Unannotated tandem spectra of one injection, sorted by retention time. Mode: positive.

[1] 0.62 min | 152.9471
(75.0445 2), (79.0215 100), (84.0116 4), (88.9903 3), (102.0220 14),
(107.0011 6), (112.0063 5), (130.0168 25)

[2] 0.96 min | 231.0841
(83.0495 2), (86.0966 3), (95.0496 2), (111.0444 2), (127.0329 3),
(167.0706 2), (199.0577 3), (213.0679 3), (213.1252 2), (231.0846 100)

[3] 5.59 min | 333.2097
(81.0702 10), (93.0700 7), (95.0857 12), (105.0701 10), (109.1012 8),
(119.0856 9), (269.1530 7), (301.1169 13), (315.1592 10), (333.2093 100)

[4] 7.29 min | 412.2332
(104.1071 93), (184.0736 100), (345.1700 68), (349.1647 66), (359.1858 75),
(363.1434 59), (363.1815 59), (377.1585 98), (377.1969 98), (395.1691 74)

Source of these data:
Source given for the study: Ocean Environmental Samples
Acquired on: Q Exactive
Method: Q Exactive LC-MS
Title: 220420 PlumesBlooms EnvMetabOrbi
